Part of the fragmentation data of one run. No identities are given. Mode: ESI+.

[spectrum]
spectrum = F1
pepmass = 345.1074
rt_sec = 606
#m/z	I(rel)
100.074	8
105.036	11
156.138	24
157.137	8
162.939	8
266.011	9
288.984	9
297.068	7
307.255	9
312.137	8
312.232	9
343.281	8
343.370	19
345.106	100

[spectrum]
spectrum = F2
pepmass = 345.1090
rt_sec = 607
#m/z	I(rel)
106.038	1
119.129	1
156.138	29
157.139	2
157.161	1
290.963	1
298.926	1
301.212	1
314.169	1
342.380	1
343.226	1
343.372	1
345.106	100

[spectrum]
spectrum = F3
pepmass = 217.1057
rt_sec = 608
#m/z	I(rel)
131.002	8
132.006	6
134.963	5
137.093	7
156.145	7
165.047	7
184.074	7
205.946	12
208.054	8
217.105	100

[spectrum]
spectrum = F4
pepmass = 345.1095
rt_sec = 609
#m/z	I(rel)
156.139	13
157.140	2
282.162	1
291.172	1
345.107	100

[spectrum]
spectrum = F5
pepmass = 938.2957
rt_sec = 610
#m/z	I(rel)
120.084	8
216.930	8
341.304	15
530.966	7
546.328	8
547.371	7
614.178	10
615.183	9
616.177	100
617.180	77
648.224	7
805.232	7
811.904	7
894.979	7

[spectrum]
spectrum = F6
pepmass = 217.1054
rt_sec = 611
#m/z	I(rel)
109.011	11
131.002	10
152.022	4
195.078	11
199.045	10
205.104	12
217.107	100

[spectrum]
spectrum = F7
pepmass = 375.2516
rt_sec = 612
#m/z	I(rel)
121.098	4
170.993	5
181.886	3
183.103	4
207.027	4
219.025	4
225.915	4
236.117	4
247.114	4
265.910	4
315.198	10
349.988	4
365.054	4
375.250	100

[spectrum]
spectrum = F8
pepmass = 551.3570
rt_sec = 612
#m/z	I(rel)
104.110	5
111.041	5
171.058	5
184.072	33
271.147	5
386.998	5
396.872	5
399.796	5
416.951	4
438.251	7
438.305	5
456.906	7
484.800	5
551.355	100

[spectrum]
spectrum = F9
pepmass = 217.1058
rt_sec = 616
#m/z	I(rel)
104.005	5
107.051	7
140.918	4
160.989	6
173.110	6
174.993	7
195.014	9
217.104	100

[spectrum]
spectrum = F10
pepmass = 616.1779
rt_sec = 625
#m/z	I(rel)
149.096	8
247.931	7
304.867	7
372.284	7
442.938	7
498.144	11
499.137	8
513.201	7
543.149	16
555.170	14
557.167	30
558.167	22
614.176	14
616.172	100

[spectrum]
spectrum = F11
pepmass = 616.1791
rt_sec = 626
#m/z	I(rel)
223.094	12
281.185	14
354.950	12
374.048	11
382.961	11
498.145	13
509.263	13
525.145	10
555.184	23
557.161	98
558.161	30
559.148	10
572.146	10
616.176	100

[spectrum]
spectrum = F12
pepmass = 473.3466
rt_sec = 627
#m/z	I(rel)
143.081	11
173.084	11
202.944	12
233.926	13
238.908	11
321.018	12
406.710	14
414.926	12
418.054	11
435.177	11
442.272	12
456.366	11
470.426	11
473.348	100

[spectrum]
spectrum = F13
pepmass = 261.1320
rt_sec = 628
#m/z	I(rel)
100.992	9
109.103	10
133.106	9
139.004	9
158.096	8
193.998	7
196.928	11
205.093	9
219.877	7
220.971	12
235.084	9
245.122	8
259.211	10
261.130	100

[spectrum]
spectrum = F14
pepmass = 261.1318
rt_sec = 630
#m/z	I(rel)
138.135	12
154.075	11
155.082	9
194.933	9
194.994	9
215.012	9
216.087	12
222.182	8
232.926	8
247.129	11
249.249	8
259.090	9
259.286	8
261.132	100

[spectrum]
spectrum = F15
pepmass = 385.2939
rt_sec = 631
#m/z	I(rel)
135.000	13
136.934	19
202.952	13
228.197	12
251.049	11
256.964	15
325.208	14
326.939	12
343.134	12
343.783	12
350.032	12
353.276	17
365.746	16
385.292	100

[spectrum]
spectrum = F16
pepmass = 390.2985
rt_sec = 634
#m/z	I(rel)
149.021	9
198.935	7
219.108	9
219.889	8
242.936	8
317.207	11
331.040	7
338.882	6
347.991	7
358.001	8
369.673	7
380.294	10
388.747	9
390.294	100

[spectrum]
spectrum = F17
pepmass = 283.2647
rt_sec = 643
#m/z	I(rel)
100.110	17
128.064	10
139.102	12
173.073	15
191.183	16
204.088	12
254.187	11
268.304	12
281.208	9
283.264	100

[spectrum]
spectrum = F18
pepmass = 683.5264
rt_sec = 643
#m/z	I(rel)
308.225	9
326.232	16
327.233	10
338.236	100
339.236	24
356.247	43
357.253	24
382.225	10
384.242	39
385.247	12
637.517	30
638.524	17
639.518	12
683.523	83

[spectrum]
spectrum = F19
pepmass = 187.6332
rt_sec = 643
#m/z	I(rel)
97.995	66
100.011	55
129.897	48
134.065	54
134.097	56
146.934	60
147.932	49
153.962	46
156.070	62
163.942	89
166.165	100
168.168	43
171.136	56
179.127	76

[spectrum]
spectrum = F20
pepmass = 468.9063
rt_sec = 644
#m/z	I(rel)
173.077	9
282.277	24
308.225	14
319.260	28
319.762	14
326.236	29
328.272	12
328.763	13
338.236	38
339.239	10
344.246	9
356.246	23
357.245	8
468.902	100

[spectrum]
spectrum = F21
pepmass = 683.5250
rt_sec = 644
#m/z	I(rel)
308.230	12
326.236	18
338.237	100
339.241	30
340.251	14
344.244	18
356.247	62
357.249	12
374.261	10
382.231	23
384.243	34
385.239	18
637.518	25
683.523	54

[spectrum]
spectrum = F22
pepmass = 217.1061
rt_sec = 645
#m/z	I(rel)
132.008	6
173.985	8
174.995	6
178.905	5
194.991	6
207.852	4
217.105	100

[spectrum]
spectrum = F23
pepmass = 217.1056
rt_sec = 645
#m/z	I(rel)
106.966	8
113.964	6
128.953	9
133.018	7
135.025	4
135.931	4
144.999	8
147.036	8
156.964	10
192.998	8
198.041	9
217.105	100

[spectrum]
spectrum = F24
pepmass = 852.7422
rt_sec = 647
#m/z	I(rel)
321.153	12
322.272	84
322.317	14
323.271	31
340.286	13
387.955	13
428.898	14
507.392	12
553.454	100
554.461	44
684.422	13
689.785	14
786.709	14
796.856	13

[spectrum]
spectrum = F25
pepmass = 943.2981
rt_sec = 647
#m/z	I(rel)
146.978	5
304.950	4
322.272	100
323.275	26
324.283	5
538.204	4
560.952	4
616.170	7
628.543	4
644.002	26
645.002	6
654.130	5
708.767	4
756.493	4

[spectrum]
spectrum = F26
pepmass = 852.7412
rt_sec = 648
#m/z	I(rel)
135.000	12
262.923	12
314.999	14
322.272	100
323.277	15
341.230	12
413.925	12
553.458	96
553.848	14
554.460	58
555.465	19
644.010	24
684.282	14
754.803	15

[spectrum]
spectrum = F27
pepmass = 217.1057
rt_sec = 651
#m/z	I(rel)
128.984	26
131.002	13
132.892	10
158.928	10
174.991	24
176.124	13
186.127	18
193.001	12
196.914	13
217.103	100

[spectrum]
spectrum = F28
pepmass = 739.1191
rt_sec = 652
#m/z	I(rel)
116.053	33
161.135	13
172.115	100
184.085	11
401.024	87
402.021	14
403.024	20
404.025	12
419.037	18
421.027	14
473.877	13
644.017	21
645.012	15
739.118	83

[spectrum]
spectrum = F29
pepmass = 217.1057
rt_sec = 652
#m/z	I(rel)
113.987	11
150.070	11
169.956	13
174.992	10
190.128	8
194.067	10
206.935	9
215.120	10
217.105	100

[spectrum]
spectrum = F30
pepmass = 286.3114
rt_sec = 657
#m/z	I(rel)
121.105	9
131.090	12
139.112	8
144.087	10
160.091	9
193.992	10
213.165	10
220.933	11
229.151	9
243.010	10
264.956	9
270.224	9
284.332	9
286.310	100

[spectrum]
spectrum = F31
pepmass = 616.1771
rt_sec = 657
#m/z	I(rel)
155.015	17
301.210	14
314.155	12
378.809	13
393.971	12
469.110	11
471.091	11
498.135	16
557.161	25
558.165	28
598.185	12
613.585	11
614.178	17
616.171	100

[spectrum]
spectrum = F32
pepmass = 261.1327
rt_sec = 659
#m/z	I(rel)
134.997	60
169.016	49
173.016	100
180.945	70
185.975	86
203.142	61
222.179	64
224.961	78
226.115	69
228.109	68
234.103	55
240.905	68
245.118	44
259.276	65

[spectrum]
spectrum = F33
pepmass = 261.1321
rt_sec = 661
#m/z	I(rel)
57.063	7
119.085	8
123.115	10
130.997	9
142.895	9
158.930	8
199.129	8
203.137	7
219.978	8
223.088	11
249.139	10
259.094	9
259.278	10
261.131	100

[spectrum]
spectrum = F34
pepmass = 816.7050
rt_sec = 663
#m/z	I(rel)
184.074	100
185.076	13
186.080	11
226.960	17
260.929	12
270.980	11
361.084	10
474.930	12
554.898	13
652.904	16
746.363	12
813.674	16
814.677	15
816.706	11

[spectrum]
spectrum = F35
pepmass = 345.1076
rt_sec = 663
#m/z	I(rel)
117.094	11
156.138	27
183.023	9
212.953	7
227.257	11
250.989	9
307.266	10
311.196	9
324.171	8
329.239	9
343.167	8
343.211	7
343.244	8
345.105	100

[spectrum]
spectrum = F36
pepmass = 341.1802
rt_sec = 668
#m/z	I(rel)
125.030	100
136.986	46
163.074	53
171.037	42
249.066	45
253.093	62
271.898	49
289.213	67
291.125	55
304.231	66
309.135	58
339.178	52
339.208	53
339.252	61

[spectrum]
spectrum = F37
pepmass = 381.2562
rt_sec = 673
#m/z	I(rel)
123.993	15
131.971	13
149.135	11
184.076	12
207.225	11
295.170	12
297.259	13
317.184	11
338.680	11
340.194	14
341.023	15
357.225	11
379.298	11
381.253	100

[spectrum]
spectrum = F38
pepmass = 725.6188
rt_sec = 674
#m/z	I(rel)
148.022	11
374.302	100
375.304	48
376.312	11
441.134	10
444.036	14
452.971	12
508.661	11
512.610	12
553.954	12
644.030	11
666.480	12
669.360	13
692.380	10

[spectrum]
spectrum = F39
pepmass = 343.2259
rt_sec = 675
#m/z	I(rel)
135.000	8
146.862	10
163.074	9
169.078	10
257.181	9
276.955	9
279.106	11
286.212	9
289.102	8
301.215	9
327.191	8
341.190	9
341.252	8
343.225	100

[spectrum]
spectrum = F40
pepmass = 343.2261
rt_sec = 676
#m/z	I(rel)
123.964	8
163.074	11
182.928	8
184.071	8
236.860	14
245.093	7
255.159	10
258.949	10
282.283	8
286.313	8
302.242	9
304.261	17
323.229	9
343.225	100

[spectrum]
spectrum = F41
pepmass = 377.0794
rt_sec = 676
#m/z	I(rel)
155.986	5
156.132	5
182.840	5
184.073	8
291.815	6
297.946	5
307.307	7
317.175	5
348.812	6
356.958	5
374.299	13
375.244	5
375.303	9
377.079	100

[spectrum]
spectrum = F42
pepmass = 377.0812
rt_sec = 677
#m/z	I(rel)
136.077	1
156.138	3
178.115	1
184.072	1
188.114	1
189.969	1
329.687	1
338.021	1
353.163	1
354.189	1
371.811	1
374.300	1
375.302	2
377.079	100

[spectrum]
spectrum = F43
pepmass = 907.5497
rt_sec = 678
#m/z	I(rel)
156.137	9
173.993	8
377.079	100
378.080	40
379.077	17
380.073	8
427.897	8
531.989	8
557.996	8
580.703	8
582.397	7
842.797	8
886.330	8
906.008	7

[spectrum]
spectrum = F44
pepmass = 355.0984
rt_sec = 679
#m/z	I(rel)
100.078	6
133.106	4
141.112	3
156.139	100
157.141	12
197.073	3
263.969	3
271.911	3
331.293	4
332.297	3
339.346	3
355.096	29

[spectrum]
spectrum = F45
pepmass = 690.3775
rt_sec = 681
#m/z	I(rel)
337.105	4
377.078	100
378.078	19
379.078	12
380.078	4

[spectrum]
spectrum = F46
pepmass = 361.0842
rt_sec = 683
#m/z	I(rel)
116.053	8
118.047	8
172.116	100
173.119	8
174.114	9
236.962	8
247.943	8
257.919	9
262.133	8
264.272	8
302.886	7
329.246	10
349.109	9
361.082	11

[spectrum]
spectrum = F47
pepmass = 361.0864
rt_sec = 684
#m/z	I(rel)
116.053	15
172.116	100
173.119	6
174.110	10
361.083	12

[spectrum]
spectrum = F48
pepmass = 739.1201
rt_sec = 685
#m/z	I(rel)
116.053	25
118.049	5
172.116	100
173.116	14
174.112	7
401.023	48
402.027	13
403.018	30
404.026	4
419.033	5
420.032	4
421.031	4
739.119	59

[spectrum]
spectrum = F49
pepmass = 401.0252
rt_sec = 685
#m/z	I(rel)
172.117	100
173.115	24
184.074	20
189.131	14
197.081	13
210.117	14
214.991	12
359.033	14
361.083	63
362.088	16
369.999	14
378.008	13
378.255	13
398.317	13

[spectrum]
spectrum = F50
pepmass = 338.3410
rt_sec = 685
#m/z	I(rel)
116.053	27
172.116	100
173.118	13
174.113	4

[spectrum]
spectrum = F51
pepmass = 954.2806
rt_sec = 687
#m/z	I(rel)
172.108	17
309.023	16
315.002	15
322.925	15
557.159	16
614.185	16
616.173	100
617.177	22
618.178	18
720.867	15
813.901	19
877.967	14
909.817	14
952.427	16

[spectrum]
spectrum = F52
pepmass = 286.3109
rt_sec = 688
#m/z	I(rel)
111.114	9
149.135	9
185.134	14
197.020	11
210.212	13
223.948	11
225.218	9
235.109	13
243.195	16
259.138	9
259.969	12
284.293	11
284.334	12
286.310	100

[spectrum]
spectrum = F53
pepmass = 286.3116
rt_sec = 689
#m/z	I(rel)
108.091	11
145.123	7
159.123	8
174.049	9
201.001	8
203.109	10
205.196	14
211.113	10
236.209	6
246.082	6
268.300	11
269.221	9
269.309	7
286.312	100

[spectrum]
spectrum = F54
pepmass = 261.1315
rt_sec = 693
#m/z	I(rel)
159.113	6
198.114	8
199.154	7
203.137	9
204.102	13
211.067	9
222.936	8
223.067	7
236.953	7
241.116	7
241.283	6
259.081	5
259.286	7
261.131	100

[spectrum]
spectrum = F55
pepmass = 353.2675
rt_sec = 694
#m/z	I(rel)
135.007	10
137.098	15
140.142	11
178.985	10
221.195	10
282.280	13
301.074	13
303.132	11
331.311	11
332.181	10
335.288	19
336.223	11
351.247	18
353.266	100

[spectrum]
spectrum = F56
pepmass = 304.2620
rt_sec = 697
#m/z	I(rel)
121.009	6
135.115	8
215.093	7
232.016	6
250.006	7
253.138	8
268.098	9
269.224	9
279.109	7
286.223	9
302.152	7
302.207	4
304.261	100

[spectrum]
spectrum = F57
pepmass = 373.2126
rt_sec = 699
#m/z	I(rel)
113.945	5
127.005	7
129.054	4
130.153	6
148.029	4
303.153	4
305.921	4
311.284	5
322.131	4
325.383	4
338.995	5
355.940	4
358.016	7
373.212	100

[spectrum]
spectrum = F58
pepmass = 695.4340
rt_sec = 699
#m/z	I(rel)
135.005	11
172.116	9
184.077	9
203.179	10
324.013	8
367.193	100
368.193	31
371.689	10
416.273	14
439.335	9
555.174	10
605.395	8
665.176	9
693.429	11

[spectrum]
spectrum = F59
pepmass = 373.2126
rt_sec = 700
#m/z	I(rel)
109.099	9
150.136	8
227.953	7
229.193	8
236.901	8
247.934	10
264.280	8
306.973	8
312.327	7
329.261	9
339.017	11
339.256	8
368.190	8
373.211	100

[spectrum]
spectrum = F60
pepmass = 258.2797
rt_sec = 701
#m/z	I(rel)
124.993	15
145.123	15
164.161	14
165.021	20
203.867	15
218.099	18
219.140	15
220.214	14
223.150	12
245.119	13
256.260	26
256.295	14
258.280	100

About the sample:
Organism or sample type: Streptococcus mutans
MS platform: maXis
Preparation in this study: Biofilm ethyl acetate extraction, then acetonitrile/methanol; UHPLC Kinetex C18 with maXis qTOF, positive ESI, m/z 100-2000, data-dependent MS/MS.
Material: biofilm extract
Study: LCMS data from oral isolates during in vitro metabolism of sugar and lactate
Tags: oral bacteria
